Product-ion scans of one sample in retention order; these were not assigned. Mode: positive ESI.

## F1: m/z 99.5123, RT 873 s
97.0093 100
88.0037 22
78.9988 48

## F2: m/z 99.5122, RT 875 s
98.0060 13
97.0096 100
93.0317 16
89.0059 19
88.0028 90
83.9978 30
80.9351 8
79.9951 10
78.9976 39

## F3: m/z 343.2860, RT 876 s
343.2823 9
341.1446 3
324.1315 2
267.2919 2
265.2700 12
264.2710 49
264.2262 4
256.2658 8
255.1124 2
245.1130 2
240.2517 3
236.2380 7
221.1160 3
197.0842 2
195.0977 2
187.7733 3
185.0725 7
184.0741 100
166.0623 3
163.1426 2
157.0717 2
137.0565 3
125.0001 7
123.0264 2
122.0748 2
115.0766 3
95.0866 3
86.0961 2
85.1005 2
83.0855 7

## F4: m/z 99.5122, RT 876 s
98.0068 34
97.0892 15
97.0103 100
93.0032 16
88.0053 60
83.9987 15
78.9976 27

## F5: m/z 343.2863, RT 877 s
341.1596 5
323.2039 4
300.9659 3
295.1512 3
285.1178 4
283.1552 3
265.2699 7
264.2690 45
264.2065 3
262.2532 3
257.2668 3
256.2627 13
256.1212 3
250.1173 3
239.2431 3
226.9384 4
220.2177 2
218.9812 3
209.0768 4
197.0764 4
185.0793 18
184.0730 100
184.0400 7
180.0744 3
179.1009 4
179.0749 3
166.0766 3
158.9669 3
124.9990 8
123.0399 3
121.1019 3
120.0935 3
86.0945 4
85.1001 4
80.9459 3
79.0544 3

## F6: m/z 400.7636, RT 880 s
391.7581 3
391.2604 3
390.7552 7
390.2578 20
389.7572 16
389.2566 55
382.2502 5
381.7492 4
381.2465 8
380.7499 10
380.2519 32
372.7436 3
372.2458 8
371.7500 7
371.2476 20
370.7448 2
370.2390 2
302.1572 4
301.1637 2
300.1612 5
295.1560 3
294.1589 12
293.1548 7
280.1424 3
272.9918 2
264.2686 3
258.0041 2
210.0457 3
185.0762 5
184.0733 100
167.0378 2
167.0110 3
155.0006 3
124.9993 11
86.0966 11
81.0694 2

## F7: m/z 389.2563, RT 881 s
389.2565 11
387.1952 6
384.2265 7
371.2640 10
371.2358 7
366.7260 6
358.1702 6
349.8494 6
335.2039 7
309.9626 8
280.1219 6
279.2732 7
274.1169 6
272.9942 9
269.0622 6
252.0606 7
251.1329 6
246.2231 7
237.9501 7
221.0585 6
215.0376 6
206.0231 7
201.9921 6
199.9362 6
197.0780 6
191.0108 6
185.0797 7
184.0729 100
179.0059 8
173.9185 5
172.0006 6
166.0498 6
129.1015 6
124.9993 11
118.0829 6
97.1019 6

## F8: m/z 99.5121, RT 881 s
98.0060 22
97.0095 100
89.0017 10
88.0039 76
83.9965 7
79.9980 3
78.9999 24

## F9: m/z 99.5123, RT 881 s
98.0068 19
97.0096 100
89.0015 10
88.0045 50
83.9966 2
79.9960 3
78.9992 17

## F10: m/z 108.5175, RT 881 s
107.0028 14
106.0160 26
105.0145 4
98.0121 28
97.0097 100
96.0097 14
92.9033 3
91.9439 7
89.0069 8
88.0043 69
86.0275 8
83.9974 13
78.9988 27

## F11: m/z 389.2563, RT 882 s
389.2593 14
387.2657 4
386.3167 5
384.2528 10
383.2495 5
371.2364 9
349.1646 4
342.8357 5
337.2062 4
298.0669 4
294.1610 9
293.1541 5
286.8849 7
270.8611 7
270.0141 5
264.2724 4
263.0952 4
258.0034 5
255.0091 4
251.1200 5
236.9850 7
216.9348 4
209.9335 4
197.9987 4
195.0681 5
187.0069 4
185.0762 7
184.0734 100
180.1710 4
167.0432 9
140.9816 6
129.0554 4
125.0005 4
124.9747 5
115.0935 4
86.0967 6

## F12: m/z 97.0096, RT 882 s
97.0089 100
89.0100 5
88.1137 2
88.0038 40
87.0039 6
84.9497 5
78.9965 5
75.9443 2

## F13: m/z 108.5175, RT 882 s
107.0145 18
106.0135 29
102.9516 5
98.9619 5
98.1139 5
98.0127 77
97.0098 77
96.0110 13
89.0056 13
88.1197 5
88.0041 100
87.9270 4
87.0049 18
85.0065 14
83.9961 6
83.9832 5
81.9365 5
78.9992 30
75.9429 3

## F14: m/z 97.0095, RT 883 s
97.0088 100
95.0128 15
88.0042 32
78.9978 5

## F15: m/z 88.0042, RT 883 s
88.0037 100
84.0023 16
83.9347 6
78.9983 30

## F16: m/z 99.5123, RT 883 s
98.0067 22
97.0095 100
93.0022 2
89.0019 13
88.0042 58
83.9965 3
78.9989 18

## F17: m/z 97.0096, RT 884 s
97.0089 61
94.0128 27
88.8883 5
88.0047 100
87.0043 42
85.0070 34
79.0003 28
77.9998 28

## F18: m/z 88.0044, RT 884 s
88.0039 100
86.0190 10
77.9989 21

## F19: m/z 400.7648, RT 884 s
390.7547 11
390.2555 23
389.7581 21
389.2573 64
388.7587 6
388.2583 11
387.7641 6
381.7529 7
381.2536 12
380.7553 15
380.2547 29
379.2490 7
378.7520 5
373.2465 5
372.2514 6
371.7628 8
371.2488 32
370.2468 4
343.1961 5
337.2021 6
319.1929 6
302.1607 6
300.1629 6
295.1539 9
294.1610 15
293.1496 6
280.1422 5
264.2700 5
258.0003 4
255.0071 6
236.9936 6
185.0795 8
184.0734 100
184.0270 5
125.0007 12
86.0965 12

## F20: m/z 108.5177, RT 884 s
106.9826 5
106.0332 5
106.0159 13
105.0152 11
98.0131 88
97.0085 58
96.1086 5
96.0108 81
92.0055 5
91.9488 4
89.9041 9
89.0010 12
88.0679 6
88.0208 10
88.0055 33
87.0274 6
87.0045 100
86.0069 8
82.9950 13
78.9988 7
77.9984 43
77.0017 5
75.0001 6

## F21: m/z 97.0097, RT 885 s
97.0074 30
95.0109 11
94.0106 11
88.0018 7
87.8946 9
87.0046 100
83.9979 16
76.0001 13

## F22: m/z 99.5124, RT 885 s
98.0067 27
97.0101 100
96.0093 22
93.0032 2
89.0020 15
88.0043 52
87.0044 26
83.9962 3
82.9968 4
79.9974 3
79.0179 4
78.9987 11
77.9994 6

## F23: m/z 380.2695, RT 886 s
375.2652 100
374.7626 37
371.2404 28
370.2542 41
366.7600 26
363.2740 32
362.2618 34
361.2052 31
355.9250 38
346.8615 31
331.2272 25
316.0135 28
310.3121 43
274.1237 37
256.2802 33
256.2352 33
255.2370 28
233.2133 31
232.8772 27
219.1135 25
218.9404 28
215.9954 27
200.8513 28
198.9579 33
184.9112 29
184.0761 34
180.9552 31
176.9504 53
174.9592 32
159.8979 28
153.9364 63
151.9393 53
135.9265 43
134.9318 27
133.9304 69
125.0034 36

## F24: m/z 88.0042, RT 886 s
88.0028 45
86.0060 32
85.0272 32
84.9928 25
78.9924 29
77.9981 100
76.0179 17

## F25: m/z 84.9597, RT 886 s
84.9605 100
82.9836 10

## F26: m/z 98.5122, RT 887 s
97.0096 28
96.0094 81
88.0228 7
88.0037 26
87.0041 100
86.0075 3
83.9958 2
82.9963 6
79.0177 5
79.0000 2
77.9992 24

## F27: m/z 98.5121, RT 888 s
97.0100 15
96.0095 69
95.0107 2
88.0044 7
87.0042 100
82.9980 4
77.9997 14

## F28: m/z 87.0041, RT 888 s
85.0046 42
81.9971 57
77.9998 46
77.0002 100

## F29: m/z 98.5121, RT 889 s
97.0100 9
96.0091 72
88.0048 5
87.0040 100
82.9967 7
77.9989 12

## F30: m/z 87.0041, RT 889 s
87.0034 90
85.0233 40
83.9999 63
82.9957 53
81.9377 57
79.0175 56
76.9993 100
75.0065 44

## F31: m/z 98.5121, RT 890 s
97.0089 5
96.0094 70
88.0045 4
87.0040 100
86.0068 4
82.9972 5
77.9987 22

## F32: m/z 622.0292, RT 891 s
622.0314 100
575.7548 2
558.0088 2
541.0074 2
540.0022 12
510.6918 3
477.9927 6
476.9951 2
475.9923 2
455.9846 4
424.7210 2
393.9641 3
352.9271 2
351.9591 4
349.9567 2
333.9448 2
331.9500 3
311.9423 3
310.9920 2
290.9279 3
289.9412 2
287.9472 3
266.9227 2
248.9124 3
246.9189 2
230.8896 3
228.9080 2
227.9197 3
226.9779 3
226.9132 3
225.9328 3
222.9591 2
214.9104 3
212.9138 3
146.9265 2
134.9762 2

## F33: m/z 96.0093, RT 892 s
96.0093 89
94.0094 24
90.0372 8
87.0051 68
86.0064 100
85.0095 19
81.0320 10
77.9990 35
77.0053 15

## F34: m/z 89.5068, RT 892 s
88.0043 3
87.0042 100
82.9968 4
77.9987 20

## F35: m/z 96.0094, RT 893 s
96.0101 39
94.0164 9
93.0210 22
87.9852 8
87.0046 42
86.0070 100
85.0061 9

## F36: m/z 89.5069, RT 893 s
87.0041 100
86.0069 2
82.9965 4
77.9989 14

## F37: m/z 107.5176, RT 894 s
106.0144 3
105.0365 17
104.0163 15
99.9481 4
98.9513 4
98.0137 11
97.0087 6
96.0329 4
96.0090 35
95.0114 46
94.9897 5
93.0202 6
91.9537 5
90.9505 7
90.9033 5
89.0101 6
88.9324 21
87.0038 52
86.0065 100
82.9959 8
82.0009 9
77.9904 5
76.9999 17

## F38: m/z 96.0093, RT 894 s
94.0100 24
93.0191 18
92.9987 17
91.0012 16
87.0022 81
86.0050 100
79.9341 11
79.0426 22
77.0008 15

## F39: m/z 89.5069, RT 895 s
88.0049 2
87.0041 100
86.0063 3
82.9971 2
77.9985 16

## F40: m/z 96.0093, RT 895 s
96.0084 54
94.0119 13
93.0212 9
87.0038 73
86.0061 100
84.0095 7
81.0341 11
76.9985 21

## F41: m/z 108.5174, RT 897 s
105.0150 9
99.0127 2
98.0161 2
96.0092 60
95.0120 4
87.0040 100
86.0059 5
82.9964 9
81.9362 2
77.9991 23

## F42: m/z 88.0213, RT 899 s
88.0216 28
86.0944 16
86.0577 23
86.0071 27
85.9624 16
82.9967 60
81.9365 19
80.0321 24
79.0199 32
77.9993 100

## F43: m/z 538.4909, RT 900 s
535.5760 20
519.0010 54
510.0000 100
507.5034 29
502.2991 17
501.0053 19
497.0730 21
496.7702 20
493.1202 21
492.5268 21
490.1061 22
490.0073 50
489.4807 44
484.2738 20
480.4833 18
479.7414 21
477.2068 20
469.8699 28
469.2187 22
465.6779 17
464.8001 25
463.6697 19
459.1926 18
458.8755 17
458.5426 19
458.5043 22
453.9458 20
453.7272 21
444.1158 19
439.4164 22
362.8067 18
290.7960 25
289.7824 21
274.8242 17
186.9936 18
83.0898 24

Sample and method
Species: Homo sapiens
Instrument: maXis 4G
Preparation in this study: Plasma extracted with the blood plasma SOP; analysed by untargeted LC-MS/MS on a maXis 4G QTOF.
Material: blood plasma
Clinical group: healthy
Data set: Nobel twin study blood plasma
